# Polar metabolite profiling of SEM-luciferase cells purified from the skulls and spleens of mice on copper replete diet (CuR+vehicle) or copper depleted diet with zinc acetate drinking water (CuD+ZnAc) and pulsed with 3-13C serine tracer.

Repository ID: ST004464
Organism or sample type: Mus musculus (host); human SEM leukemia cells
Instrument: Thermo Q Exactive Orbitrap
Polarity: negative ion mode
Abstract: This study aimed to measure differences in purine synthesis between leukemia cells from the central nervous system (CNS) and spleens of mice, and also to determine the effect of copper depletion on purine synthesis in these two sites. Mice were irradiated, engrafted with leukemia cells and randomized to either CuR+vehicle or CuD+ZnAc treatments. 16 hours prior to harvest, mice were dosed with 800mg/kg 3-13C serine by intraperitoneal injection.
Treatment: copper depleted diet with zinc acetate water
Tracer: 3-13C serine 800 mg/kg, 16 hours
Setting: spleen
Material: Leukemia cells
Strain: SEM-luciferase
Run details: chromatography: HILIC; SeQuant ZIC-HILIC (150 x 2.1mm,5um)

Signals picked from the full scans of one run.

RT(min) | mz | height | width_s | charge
12.78 | 213.041 | 9.1e4 | 23 | -
12.80 | 153.991 | 1.9e5 | 41 | -
12.80 | 131.083 | 1.1e5 | 22 | -
12.80 | 131.072 | 1.1e5 | 7 | -
12.80 | 329.856 | 1.1e5 | 15 | -
12.80 | 91.040 | 8.2e4 | 18 | -
12.80 | 136.004 | 7.8e4 | 8 | -
12.82 | 101.025 | 2.0e6 | 12 | -
12.82 | 327.859 | 1.4e5 | 22 | -
12.82 | 95.014 | 1.0e5 | 59 | -
12.82 | 343.032 | 8.5e4 | 16 | -
12.82 | 110.036 | 8.1e4 | 13 | -
12.84 | 80.965 | 1.7e6 | 32 | -
12.84 | 117.020 | 1.6e6 | 279 | -
12.84 | 579.030 | 5.8e5 | 15 | 1
12.84 | 125.900 | 3.3e5 | 19 | -
12.84 | 202.036 | 8.5e4 | 14 | -
12.84 | 186.042 | 7.7e4 | 13 | -
12.86 | 96.970 | 2.4e6 | 28 | -
12.86 | 349.043 | 6.5e5 | 25 | -
12.86 | 235.047 | 1.5e5 | 47 | -
12.86 | 385.064 | 1.2e5 | 29 | -
12.86 | 405.069 | 1.2e5 | 55 | -
12.86 | 201.114 | 9.2e4 | 103 | -
12.86 | 293.141 | 8.8e4 | 16 | -
12.86 | 421.064 | 8.7e4 | 20 | -
12.86 | 162.020 | 8.4e4 | 44 | -
12.88 | 197.997 | 2.8e5 | 49 | -
12.88 | 175.019 | 2.4e5 | 73 | -
12.88 | 198.017 | 1.4e5 | 11 | -
12.88 | 345.059 | 1.1e5 | 14 | -
12.88 | 205.000 | 1.1e5 | 11 | -
12.88 | 260.993 | 9.9e4 | 29 | -
12.88 | 200.009 | 9.4e4 | 9 | -
12.88 | 304.040 | 8.9e4 | 13 | -
12.90 | 145.015 | 1.9e6 | 19 | -
12.90 | 369.009 | 1.7e5 | 15 | -
12.90 | 166.999 | 1.6e5 | 23 | -
12.90 | 427.942 | 1.2e5 | 28 | -
12.90 | 271.229 | 9.2e4 | 25 | -
12.90 | 94.984 | 8.9e4 | 13 | -
12.90 | 185.119 | 8.3e4 | 13 | -
12.90 | 228.161 | 6.7e4 | 11 | -
12.90 | 197.913 | 6.6e4 | 11 | -
12.92 | 245.031 | 2.4e6 | 15 | 1
12.92 | 185.010 | 2.4e5 | 28 | -
12.92 | 533.080 | 1.9e5 | 25 | -
12.92 | 208.977 | 1.6e5 | 11 | -
12.92 | 350.046 | 1.2e5 | 18 | -
12.92 | 276.037 | 1.0e5 | 36 | -
12.92 | 382.967 | 8.2e4 | 18 | -
12.92 | 210.042 | 8.1e4 | 19 | -
12.94 | 123.999 | 3.0e6 | 5 | -
12.94 | 187.967 | 6.0e5 | 15 | -
12.94 | 285.026 | 2.6e5 | 27 | -
12.94 | 143.976 | 2.6e5 | 16 | -
12.94 | 81.046 | 9.3e4 | 31 | -
12.96 | 303.037 | 5.7e5 | 19 | -
12.98 | 142.999 | 1.8e6 | 12 | -
12.98 | 231.015 | 3.4e5 | 21 | -
12.98 | 301.021 | 2.5e5 | 22 | -
12.98 | 231.052 | 2.3e5 | 22 | -
12.98 | 243.015 | 1.6e5 | 21 | -
12.98 | 312.009 | 1.5e5 | 105 | -
12.98 | 217.072 | 1.3e5 | 79 | -
12.98 | 139.041 | 1.1e5 | 87 | -
12.98 | 279.000 | 9.9e4 | 14 | -
12.98 | 196.026 | 9.3e4 | 28 | -
12.98 | 186.114 | 6.7e4 | 18 | -
13.00 | 175.033 | 2.4e5 | 107 | -
13.00 | 175.032 | 1.9e5 | 71 | -
13.00 | 135.051 | 1.6e5 | 51 | -
13.00 | 199.025 | 1.2e5 | 56 | -
13.00 | 223.026 | 1.2e5 | 60 | -
13.00 | 191.057 | 1.0e5 | 31 | -
13.00 | 205.072 | 7.1e4 | 28 | -
13.02 | 198.000 | 1.2e5 | 40 | -
13.02 | 202.073 | 9.4e4 | 21 | -
13.02 | 127.077 | 8.8e4 | 15 | -
13.02 | 215.093 | 8.4e4 | 45 | -
13.04 | 123.999 | 2.9e6 | 5 | -
13.04 | 101.025 | 2.4e6 | 12 | -
13.04 | 157.015 | 8.9e5 | 143 | -
13.04 | 227.021 | 2.3e5 | 19 | -
13.04 | 433.064 | 1.4e5 | 97 | -
13.04 | 210.987 | 1.0e5 | 18 | -
13.04 | 100.012 | 1.0e5 | 21 | -
13.04 | 287.042 | 9.5e4 | 21 | -
13.04 | 91.040 | 9.3e4 | 34 | -
13.04 | 211.026 | 8.4e4 | 12 | -
13.04 | 309.048 | 7.1e4 | 15 | -
13.04 | 141.997 | 6.7e4 | 13 | -
13.06 | 88.988 | 1.9e6 | 27 | -
13.06 | 124.988 | 9.5e5 | 14 | -
13.06 | 219.015 | 2.8e5 | 21 | -
13.06 | 140.983 | 2.5e5 | 13 | -
13.08 | 142.999 | 2.6e6 | 18 | 1
13.08 | 299.881 | 1.8e5 | 59 | -
13.08 | 351.058 | 1.1e5 | 29 | -
13.08 | 139.999 | 1.0e5 | 81 | -
13.08 | 199.098 | 8.9e4 | 12 | -
13.08 | 239.141 | 8.7e4 | 22 | -
13.08 | 178.052 | 8.4e4 | 12 | -
13.08 | 151.052 | 7.9e4 | 19 | -
13.08 | 127.052 | 7.3e4 | 8 | -
13.08 | 168.978 | 7.1e4 | 8 | -
13.09 | 125.900 | 3.7e5 | 14 | -
13.09 | 215.998 | 3.1e5 | 16 | -
13.11 | 111.009 | 2.5e6 | 15 | -
13.11 | 208.987 | 1.4e5 | 181 | -
13.11 | 238.021 | 1.3e5 | 88 | -
13.11 | 265.057 | 9.9e4 | 16 | -
13.11 | 139.052 | 8.1e4 | 26 | -
13.13 | 139.004 | 2.7e5 | 77 | -
13.13 | 129.092 | 1.0e5 | 46 | -
13.13 | 128.983 | 8.8e4 | 20 | -
13.13 | 207.052 | 7.8e4 | 9 | -
13.15 | 293.052 | 8.1e4 | 25 | -
13.17 | 127.898 | 2.0e5 | 87 | -
13.17 | 94.983 | 1.9e5 | 14 | -
13.17 | 591.086 | 1.6e5 | 20 | -
13.17 | 370.957 | 1.6e5 | 22 | -
13.19 | 203.020 | 1.7e5 | 81 | -
13.19 | 182.995 | 1.0e5 | 24 | -
13.21 | 228.994 | 1.7e5 | 44 | -
13.21 | 213.006 | 1.2e5 | 38 | -
13.21 | 94.978 | 7.4e4 | 18 | -
13.23 | 145.015 | 2.5e6 | 38 | -
13.23 | 161.010 | 8.4e5 | 39 | -
13.23 | 295.886 | 7.7e5 | 66 | -
13.23 | 297.884 | 5.8e5 | 94 | -
13.23 | 292.979 | 1.3e5 | 14 | -
13.23 | 116.007 | 1.2e5 | 74 | -
13.23 | 141.031 | 8.8e4 | 28 | -
13.23 | 205.000 | 8.7e4 | 14 | -
13.23 | 103.999 | 8.0e4 | 26 | -
13.23 | 259.055 | 7.6e4 | 22 | -
13.23 | 124.017 | 7.1e4 | 9 | -
13.23 | 127.999 | 6.4e4 | 19 | -
13.25 | 367.054 | 5.9e5 | 62 | 1
13.25 | 143.035 | 1.4e5 | 167 | -
13.25 | 151.982 | 1.3e5 | 24 | -
13.25 | 170.995 | 9.5e4 | 24 | -
13.25 | 373.024 | 8.9e4 | 19 | -
13.25 | 416.949 | 7.8e4 | 19 | -
13.25 | 174.963 | 7.7e4 | 18 | -
13.25 | 131.072 | 7.0e4 | 15 | -
13.27 | 231.948 | 2.3e5 | 22 | -
13.27 | 202.036 | 8.6e4 | 12 | -
13.27 | 126.056 | 7.8e4 | 16 | -
13.27 | 224.907 | 7.5e4 | 18 | -
13.27 | 270.940 | 7.1e4 | 13 | -
13.29 | 319.032 | 3.3e5 | 38 | -
13.29 | 154.004 | 1.6e5 | 38 | -
13.29 | 250.949 | 1.0e5 | 19 | -
13.29 | 124.004 | 8.0e4 | 41 | -
13.29 | 177.020 | 6.7e4 | 12 | -
13.31 | 365.038 | 1.9e5 | 39 | -
13.31 | 146.018 | 1.7e5 | 45 | -
13.31 | 307.032 | 1.1e5 | 21 | -
13.31 | 160.026 | 1.1e5 | 61 | -
13.31 | 97.041 | 8.4e4 | 8 | -
13.33 | 125.900 | 3.5e5 | 9 | -
13.33 | 197.978 | 2.8e5 | 75 | -
13.33 | 215.020 | 1.3e5 | 88 | -
13.33 | 233.945 | 1.2e5 | 8 | -
13.33 | 260.993 | 8.5e4 | 31 | -
13.33 | 323.063 | 8.4e4 | 9 | -
13.33 | 343.032 | 7.3e4 | 20 | -
13.35 | 142.015 | 1.1e5 | 35 | -
13.35 | 293.141 | 1.0e5 | 19 | -
13.35 | 202.073 | 1.0e5 | 7 | -
13.35 | 118.023 | 8.0e4 | 7 | -
13.35 | 141.997 | 7.7e4 | 14 | -
13.35 | 229.072 | 6.7e4 | 14 | -
13.37 | 125.900 | 2.5e5 | 6 | -
13.37 | 214.072 | 8.2e4 | 12 | -
13.37 | 451.074 | 8.0e4 | 13 | -
13.37 | 95.986 | 7.3e4 | 18 | -
13.37 | 219.176 | 6.3e4 | 12 | -
13.37 | 141.056 | 6.2e4 | 12 | -
13.39 | 80.965 | 1.7e6 | 19 | -
13.39 | 163.062 | 9.7e4 | 39 | -
13.39 | 162.894 | 9.1e4 | 31 | -
13.39 | 150.020 | 8.0e4 | 20 | -
13.39 | 169.051 | 7.9e4 | 18 | -
13.39 | 206.164 | 7.3e4 | 19 | -
13.39 | 169.099 | 7.0e4 | 16 | -
13.41 | 419.049 | 4.0e5 | 22 | -
13.41 | 387.059 | 8.6e4 | 12 | -
13.41 | 105.936 | 7.2e4 | 40 | -
13.43 | 210.973 | 3.1e5 | 154 | -
13.43 | 243.052 | 1.1e5 | 35 | -
13.43 | 546.977 | 1.0e5 | 20 | -
13.43 | 210.041 | 8.3e4 | 66 | -
13.43 | 207.024 | 7.4e4 | 12 | -
13.47 | 202.036 | 7.9e4 | 18 | -
13.47 | 276.037 | 7.3e4 | 13 | -
13.47 | 199.098 | 6.9e4 | 15 | -
13.49 | 125.901 | 2.5e5 | 6 | -
13.49 | 235.122 | 1.0e5 | 33 | -
13.49 | 193.015 | 9.8e4 | 54 | -
13.49 | 231.015 | 8.5e4 | 28 | -
13.51 | 373.043 | 2.6e5 | 19 | -
13.51 | 396.972 | 2.1e5 | 8 | -
13.51 | 345.059 | 1.2e5 | 15 | -
13.51 | 226.000 | 1.0e5 | 75 | -
13.51 | 122.033 | 6.5e4 | 13 | -
13.53 | 239.020 | 1.4e5 | 22 | -
13.53 | 213.041 | 9.9e4 | 42 | -
13.53 | 207.052 | 7.7e4 | 45 | -
13.55 | 111.009 | 2.6e6 | 69 | -
13.55 | 101.025 | 2.0e6 | 18 | -
13.55 | 112.988 | 6.8e5 | 11 | -
13.55 | 435.080 | 5.1e5 | 48 | -
13.55 | 178.999 | 1.3e5 | 22 | -
13.55 | 210.005 | 9.1e4 | 53 | -
13.55 | 269.250 | 7.6e4 | 53 | -
13.55 | 341.110 | 6.5e4 | 18 | -
13.55 | 202.073 | 6.3e4 | 9 | -
13.57 | 337.043 | 1.3e6 | 15 | 1
13.57 | 257.031 | 4.1e5 | 21 | -
13.57 | 125.900 | 2.6e5 | 5 | -
13.57 | 209.010 | 1.6e5 | 35 | -
13.57 | 243.180 | 9.2e4 | 36 | -
13.57 | 184.026 | 6.9e4 | 8 | -
13.57 | 250.146 | 6.7e4 | 12 | -
13.57 | 138.971 | 6.5e4 | 8 | -
13.58 | 159.528 | 1.2e6 | 12 | 2
13.58 | 216.052 | 9.1e5 | 14 | 1
13.58 | 197.010 | 3.0e5 | 23 | -
13.58 | 153.991 | 1.6e5 | 54 | -
13.58 | 440.012 | 1.6e5 | 14 | -
13.58 | 424.038 | 1.5e5 | 12 | 1
13.58 | 663.117 | 1.1e5 | 8 | -
13.58 | 449.059 | 9.3e4 | 19 | -
13.58 | 237.005 | 7.0e4 | 7 | -
13.58 | 365.038 | 6.9e4 | 12 | -
13.60 | 123.999 | 2.2e6 | 7 | -
13.60 | 240.052 | 1.3e6 | 13 | 1
13.60 | 342.046 | 1.1e6 | 14 | 1
13.60 | 321.048 | 2.5e5 | 29 | -
13.60 | 196.062 | 1.7e5 | 32 | -
13.60 | 128.528 | 1.6e5 | 14 | -
13.60 | 533.080 | 1.4e5 | 19 | -
13.60 | 461.059 | 9.1e4 | 14 | -
13.60 | 222.042 | 8.0e4 | 12 | -
13.60 | 231.088 | 7.4e4 | 34 | -
13.60 | 131.072 | 7.1e4 | 139 | -
13.60 | 228.161 | 7.0e4 | 32 | -
13.60 | 570.999 | 6.4e4 | 9 | -
13.62 | 275.042 | 1.2e6 | 18 | 1
13.62 | 227.021 | 4.0e5 | 16 | -
13.62 | 386.010 | 1.3e5 | 14 | -
13.62 | 358.020 | 1.2e5 | 9 | -
13.62 | 197.046 | 8.3e4 | 18 | -
13.64 | 172.062 | 3.3e5 | 12 | -
13.64 | 364.028 | 3.1e5 | 14 | -
13.64 | 418.031 | 2.3e5 | 14 | -
13.64 | 203.057 | 2.0e5 | 146 | -
13.64 | 284.042 | 1.8e5 | 13 | -
13.64 | 502.015 | 9.9e4 | 7 | -
13.64 | 209.977 | 9.5e4 | 135 | -
13.66 | 436.083 | 1.0e5 | 38 | -
13.66 | 81.046 | 1.0e5 | 107 | -
13.66 | 150.002 | 7.6e4 | 20 | -
13.66 | 94.984 | 7.3e4 | 13 | -
13.68 | 479.070 | 2.4e5 | 32 | -
13.68 | 186.114 | 7.7e4 | 22 | -
13.68 | 130.015 | 7.6e4 | 16 | -
13.70 | 123.999 | 2.2e6 | 13 | -
13.70 | 127.004 | 2.2e6 | 54 | -
13.70 | 88.988 | 1.4e6 | 28 | -
13.70 | 197.996 | 2.1e5 | 33 | -
13.70 | 273.063 | 1.7e5 | 14 | -
13.70 | 291.073 | 1.2e5 | 19 | -
13.70 | 394.993 | 1.0e5 | 29 | -
13.70 | 109.030 | 8.8e4 | 42 | -
13.70 | 394.940 | 8.2e4 | 7 | -
13.70 | 108.022 | 8.1e4 | 13 | -
13.70 | 130.088 | 6.3e4 | 7 | -
13.72 | 80.965 | 1.6e6 | 19 | -
13.72 | 293.141 | 1.1e5 | 132 | -
13.72 | 245.067 | 8.5e4 | 14 | -
13.72 | 271.229 | 7.7e4 | 124 | -
13.72 | 162.020 | 6.8e4 | 19 | -
13.74 | 178.052 | 9.1e4 | 14 | -
13.74 | 95.025 | 7.2e4 | 11 | -
13.74 | 481.979 | 6.4e4 | 11 | -
13.74 | 91.040 | 6.3e4 | 9 | -
13.76 | 125.901 | 2.6e5 | 14 | -
13.76 | 212.021 | 7.2e4 | 18 | -
13.76 | 166.958 | 6.5e4 | 9 | -
13.78 | 191.057 | 1.0e5 | 159 | -
13.78 | 171.988 | 9.2e4 | 63 | -
13.78 | 141.997 | 7.9e4 | 14 | -
13.80 | 193.025 | 9.2e4 | 15 | -
13.80 | 203.093 | 8.6e4 | 87 | -
13.80 | 174.955 | 7.3e4 | 7 | -
13.80 | 100.012 | 7.1e4 | 19 | -
13.82 | 145.099 | 6.8e5 | 21 | -
13.82 | 210.965 | 6.5e4 | 16 | -
13.84 | 170.996 | 1.1e5 | 41 | -
13.84 | 184.026 | 8.4e4 | 19 | -
13.84 | 103.040 | 7.1e4 | 18 | -
13.86 | 273.026 | 4.1e5 | 33 | -
13.86 | 226.997 | 3.8e5 | 102 | -
13.86 | 153.113 | 2.8e5 | 22 | -
13.86 | 197.979 | 2.3e5 | 60 | -
13.86 | 153.992 | 1.4e5 | 6 | -
13.86 | 229.987 | 9.1e4 | 6 | -
13.88 | 331.032 | 3.9e5 | 128 | -
13.88 | 271.011 | 1.9e5 | 24 | -
13.88 | 151.052 | 7.3e4 | 7 | -
13.88 | 461.059 | 6.8e4 | 21 | -
13.90 | 125.901 | 2.6e5 | 15 | -
13.90 | 153.991 | 1.3e5 | 62 | -
13.90 | 367.008 | 1.2e5 | 142 | -
13.90 | 287.042 | 1.1e5 | 27 | -
13.90 | 127.077 | 7.3e4 | 25 | -
13.90 | 186.114 | 7.0e4 | 5 | -
13.90 | 219.015 | 6.7e4 | 25 | -
13.90 | 385.064 | 6.6e4 | 9 | -
13.92 | 259.010 | 2.6e5 | 16 | -
13.92 | 196.026 | 9.9e4 | 91 | -
13.92 | 205.072 | 8.1e4 | 26 | -
13.92 | 142.015 | 7.7e4 | 99 | -
13.92 | 136.943 | 6.2e4 | 8 | -
13.94 | 112.988 | 6.6e5 | 24 | -
13.94 | 197.997 | 1.8e5 | 52 | -
13.94 | 317.016 | 1.3e5 | 28 | -
13.94 | 270.940 | 7.9e4 | 38 | -
13.94 | 164.984 | 7.3e4 | 9 | -
13.94 | 213.006 | 6.9e4 | 8 | -
13.94 | 243.052 | 6.8e4 | 28 | -
13.94 | 362.053 | 6.5e4 | 12 | -
13.96 | 319.014 | 1.3e5 | 32 | -
13.96 | 341.111 | 8.4e4 | 28 | -
13.96 | 351.058 | 7.1e4 | 18 | -
13.96 | 365.038 | 6.5e4 | 13 | -
13.98 | 382.967 | 1.6e5 | 29 | -
13.98 | 369.009 | 7.9e4 | 15 | -
13.98 | 94.984 | 7.9e4 | 8 | -
13.98 | 315.037 | 7.4e4 | 29 | -
13.98 | 227.057 | 6.4e4 | 20 | -
13.98 | 534.959 | 6.3e4 | 18 | -
13.98 | 103.999 | 6.2e4 | 19 | -
14.00 | 122.033 | 8.3e4 | 15 | -
14.00 | 187.135 | 6.2e4 | 18 | -
14.02 | 80.965 | 1.5e6 | 6 | -
14.02 | 108.022 | 7.7e4 | 15 | -
14.02 | 393.033 | 7.5e4 | 16 | -
14.02 | 116.007 | 6.9e4 | 25 | -
14.04 | 242.962 | 7.5e4 | 15 | -
14.04 | 220.148 | 6.6e4 | 8 | -
14.05 | 285.026 | 2.8e5 | 21 | -
14.05 | 563.951 | 1.0e5 | 26 | -
14.05 | 202.036 | 7.1e4 | 28 | -
14.05 | 94.978 | 6.9e4 | 26 | -
14.07 | 123.999 | 2.3e6 | 33 | -
14.07 | 153.992 | 1.4e5 | 21 | -
14.07 | 141.031 | 7.8e4 | 86 | -
14.09 | 349.043 | 1.9e5 | 14 | -
14.09 | 405.069 | 7.0e4 | 8 | -
14.11 | 193.015 | 7.0e4 | 26 | -
14.11 | 199.098 | 6.8e4 | 15 | -
14.13 | 88.988 | 1.2e6 | 29 | -
14.13 | 333.048 | 4.1e5 | 29 | 1
14.13 | 175.036 | 8.2e4 | 35 | -
14.13 | 208.935 | 7.6e4 | 25 | -
14.13 | 341.197 | 7.5e4 | 26 | -
14.13 | 124.004 | 7.1e4 | 19 | -
14.13 | 193.025 | 6.2e4 | 7 | -
14.15 | 442.934 | 2.6e5 | 18 | -
14.15 | 126.056 | 1.0e5 | 72 | -
14.15 | 298.915 | 9.2e4 | 21 | -
14.15 | 260.993 | 7.6e4 | 28 | -
14.15 | 332.036 | 7.0e4 | 19 | -
14.15 | 162.020 | 6.5e4 | 12 | -
14.17 | 125.901 | 2.5e5 | 15 | -
14.17 | 301.021 | 1.4e5 | 36 | -
14.17 | 140.983 | 1.0e5 | 22 | -
14.17 | 329.016 | 9.1e4 | 15 | -
14.17 | 95.025 | 7.3e4 | 166 | -
14.17 | 105.936 | 7.3e4 | 22 | -
14.17 | 183.031 | 6.4e4 | 9 | -
14.17 | 164.072 | 6.3e4 | 25 | -
14.19 | 116.929 | 8.1e5 | 8 | -
14.19 | 541.070 | 2.0e5 | 20 | -
14.21 | 243.015 | 7.6e4 | 14 | -
14.21 | 151.052 | 6.9e4 | 11 | -
14.23 | 431.049 | 1.9e5 | 27 | -
14.25 | 112.988 | 5.7e5 | 5 | -
14.25 | 123.057 | 1.0e5 | 78 | -
14.25 | 110.036 | 7.9e4 | 31 | -
14.25 | 108.022 | 7.9e4 | 13 | -
14.25 | 178.015 | 6.8e4 | 16 | -
14.25 | 186.041 | 6.7e4 | 9 | -
14.27 | 166.958 | 7.4e4 | 33 | -
14.27 | 309.172 | 6.9e4 | 13 | -
